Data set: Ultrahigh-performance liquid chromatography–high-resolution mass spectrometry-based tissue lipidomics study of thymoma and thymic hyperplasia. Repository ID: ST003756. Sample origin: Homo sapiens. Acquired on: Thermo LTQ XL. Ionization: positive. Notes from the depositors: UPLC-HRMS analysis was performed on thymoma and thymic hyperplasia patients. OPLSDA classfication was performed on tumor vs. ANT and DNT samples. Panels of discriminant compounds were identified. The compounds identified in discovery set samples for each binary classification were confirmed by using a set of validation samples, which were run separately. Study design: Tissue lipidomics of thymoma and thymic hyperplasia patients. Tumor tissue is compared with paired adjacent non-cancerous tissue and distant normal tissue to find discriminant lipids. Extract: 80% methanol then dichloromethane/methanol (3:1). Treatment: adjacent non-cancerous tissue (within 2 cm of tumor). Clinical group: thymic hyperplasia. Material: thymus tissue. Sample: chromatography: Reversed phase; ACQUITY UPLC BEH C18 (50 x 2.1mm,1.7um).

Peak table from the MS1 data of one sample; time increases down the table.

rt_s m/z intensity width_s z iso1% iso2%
44 388.252 1.3e4 7 - - -
44 932.238 1.1e4 4 1 65 -
44 114.065 8.8e3 9 - - -
44 760.531 8.7e3 4 - - -
44 431.382 7.3e3 6 - - -
44 324.274 7.3e3 5 - - -
44 223.063 6.7e3 17 - - -
44 648.165 4.9e3 6 - - -
45 411.357 4.0e4 8 - - -
45 111.091 3.8e4 10 - - -
45 619.161 3.2e4 7 1 37 -
45 716.506 3.1e4 5 - - -
45 280.263 2.1e4 6 - - -
45 117.138 1.6e4 11 - - -
45 442.314 1.5e4 5 - - -
45 614.178 1.5e4 5 - - -
45 632.168 1.3e4 5 - - -
45 676.232 1.1e4 5 - - -
45 127.122 1.0e4 6 - - -
45 272.295 1.0e4 6 - - -
45 631.159 7.4e3 4 - - -
45 692.153 6.1e3 4 - - -
45 168.122 4.8e3 6 - - -
45 284.283 3.3e3 4 - - -
46 206.096 5.3e4 5 - - -
46 678.210 2.9e4 9 1 41 -
46 664.158 2.5e4 8 1 49 -
46 328.357 1.4e4 5 - - -
46 620.433 1.3e4 5 - - -
46 114.091 9.9e3 6 - - -
46 706.205 9.4e3 7 - - -
46 361.341 7.8e3 5 - - -
46 388.340 7.0e3 9 - - -
46 204.123 6.8e3 7 - - -
46 166.086 5.3e3 8 - - -
46 157.133 4.2e3 5 - - -
47 522.413 5.9e4 5 1 25 -
47 302.312 5.4e4 6 1 18 -
47 314.341 5.4e4 6 1 13 -
47 332.330 4.7e4 5 1 18 -
47 532.382 3.2e4 5 - - -
47 302.288 2.7e4 6 - - -
47 518.320 1.8e4 6 - - -
47 302.327 1.3e4 6 - - -
47 303.315 1.1e4 5 - - -
47 672.481 9.8e3 5 - - -
47 635.155 8.3e3 9 - - -
47 572.433 8.0e3 5 - - -
47 314.268 7.0e3 9 - - -
47 364.283 6.7e3 8 - - -
47 286.273 4.9e3 6 - - -
47 132.076 4.5e3 5 - - -
48 488.356 4.8e4 5 1 24 -
48 316.320 4.6e4 5 - - -
48 324.216 4.6e4 5 - - -
48 115.122 4.2e4 8 - - -
48 395.362 3.5e4 6 1 21 -
48 799.325 2.1e4 6 1 32 -
48 434.168 1.9e4 5 - - -
48 472.361 1.9e4 4 - - -
48 576.408 1.7e4 5 1 33 -
48 427.066 1.6e4 5 - - -
48 360.346 1.5e4 4 - - -
48 398.361 1.3e4 4 - - -
48 348.289 1.3e4 6 - - -
48 429.367 1.2e4 8 - - -
48 322.273 1.2e4 7 - - -
48 400.167 1.1e4 4 2 77 -
48 416.266 1.1e4 4 - - -
48 358.330 1.0e4 5 - - -
48 257.222 7.8e3 7 - - -
48 592.369 7.2e3 5 - - -
48 528.408 5.6e3 6 - - -
48 398.325 4.0e3 4 - - -
49 375.358 6.8e4 4 - - -
49 354.336 4.7e4 5 - - -
49 343.331 3.7e4 6 - - -
49 332.294 3.5e4 5 1 31 -
49 270.243 3.0e4 5 - - -
49 384.310 2.1e4 5 - - -
49 568.337 1.9e4 6 1 36 -
49 428.335 1.8e4 4 - - -
49 369.346 1.3e4 10 - - -
49 529.380 1.1e4 5 - - -
49 205.086 1.0e4 5 - - -
49 392.313 9.5e3 4 - - -
49 518.327 9.0e3 6 - - -
49 297.082 7.8e3 4 - - -
49 440.356 6.8e3 5 - - -
49 412.360 6.3e3 6 - - -
49 484.322 4.9e3 4 - - -
50 298.274 6.1e4 6 1 12 -
50 356.279 5.0e4 5 - - -
50 417.403 3.2e4 5 - - -
50 572.253 2.1e4 7 1 36 -
50 284.295 2.0e4 6 - - -
50 396.273 1.3e4 10 - - -
50 468.307 1.3e4 7 - - -
50 308.294 1.3e4 4 - - -
50 540.246 1.2e4 6 - - -
50 462.413 1.1e4 5 - - -
50 371.326 1.1e4 5 - - -
50 520.382 9.7e3 4 - - -
50 198.737 9.4e3 12 - - -
51 570.353 4.1e4 5 1 33 -
51 1027.575 3.4e4 5 1 66 -
51 424.304 2.8e4 6 1 25 -
51 528.159 2.8e4 7 1 32 91
51 1045.621 2.7e4 5 1 55 -
51 524.273 2.7e4 6 1 25 -
51 125.575 1.4e4 5 - - -
51 390.320 1.3e4 5 - - -
51 546.396 1.2e4 7 - - -
51 542.320 1.1e4 9 - - -
51 634.449 9.3e3 6 - - -
51 146.165 8.5e3 16 - - -
51 406.270 8.5e3 6 - - -
51 241.395 7.1e3 10 - - -
51 503.336 6.7e3 5 - - -
51 532.153 6.6e3 5 - - -
52 1021.621 6.5e4 5 1 60 22
52 379.247 4.6e4 5 1 20 -
52 342.372 3.7e4 7 1 23 -
52 298.346 3.6e4 5 - - -
52 1029.589 3.3e4 5 1 57 -
52 594.470 2.2e4 5 - - -
52 308.279 1.7e4 6 - - -
52 130.086 1.4e4 8 - - -
52 590.423 1.2e4 8 - - -
52 558.293 9.3e3 4 - - -
52 361.272 7.1e3 5 - - -
52 190.733 4.1e3 5 - - -
53 997.621 6.7e4 5 1 43 17
53 444.403 5.9e4 5 - - -
53 196.851 2.7e4 13 - - -
53 566.439 2.3e4 6 1 29 -
53 304.299 1.8e4 6 - - -
53 198.734 1.6e4 13 - - -
53 119.574 1.5e4 6 - - -
53 502.348 1.4e4 5 - - -
53 530.286 1.1e4 8 - - -
53 1023.647 7.5e3 7 - - -
53 544.260 6.9e3 5 - - -
53 484.278 6.8e3 9 - - -
53 482.322 5.3e3 9 - - -
53 350.305 5.8e4 6 1 15 -
53 1004.619 5.0e4 4 - - -
53 1005.590 4.8e4 7 1 55 -
53 548.254 2.6e4 7 1 19 -
53 644.491 1.9e4 6 1 37 -
53 732.543 1.4e4 5 - - -
53 506.286 1.2e4 5 - - -
53 794.926 1.1e4 9 - - -
53 548.298 8.5e3 8 - - -
53 776.568 7.9e3 5 - - -
53 588.386 6.3e3 4 - - -
54 463.129 5.4e4 5 1 23 14
54 814.616 4.0e4 4 1 60 -
54 600.465 3.0e4 5 1 21 -
54 558.376 2.6e4 5 - - -
54 273.493 1.7e4 5 - - -
54 770.590 1.7e4 4 - - -
54 688.517 1.4e4 5 1 62 -
54 962.569 1.3e4 4 - - -
54 478.250 1.3e4 5 - - -
54 507.269 1.2e4 6 - - -
54 841.637 1.2e4 3 - - -
54 478.241 1.1e4 5 - - -
54 198.728 9.8e3 14 - - -
54 831.617 8.7e3 6 - - -
54 639.637 7.8e3 4 - - -
54 516.247 7.4e3 7 - - -
54 370.294 6.9e3 6 - - -
54 198.725 6.7e3 16 - - -
55 508.187 6.0e4 5 1 24 -
55 371.362 2.6e4 6 - - -
55 838.615 1.9e4 4 - - -
55 524.297 1.7e4 5 1 27 -
55 481.153 1.6e4 5 - - -
55 982.594 1.2e4 9 - - -
55 860.597 1.0e4 4 - - -
55 784.567 8.5e3 5 - - -
55 746.558 7.6e3 6 - - -
55 320.258 7.4e3 7 - - -
55 466.292 5.8e3 4 - - -
55 411.357 5.5e3 6 - - -
55 300.201 4.6e3 13 - - -
56 512.414 4.9e4 5 1 16 -
56 312.326 4.5e4 6 1 19 -
56 556.439 4.0e4 5 1 27 -
56 376.317 2.3e4 6 1 20 -
56 392.291 2.1e4 5 - - -
56 980.616 1.9e4 5 - - -
56 707.663 1.9e4 5 1 64 -
56 526.408 1.4e4 6 - - -
56 973.621 9.7e3 5 - - -
56 1000.643 8.2e3 3 - - -
56 504.289 7.7e3 6 - - -
56 874.557 5.4e3 4 - - -
56 479.329 5.3e3 6 - - -
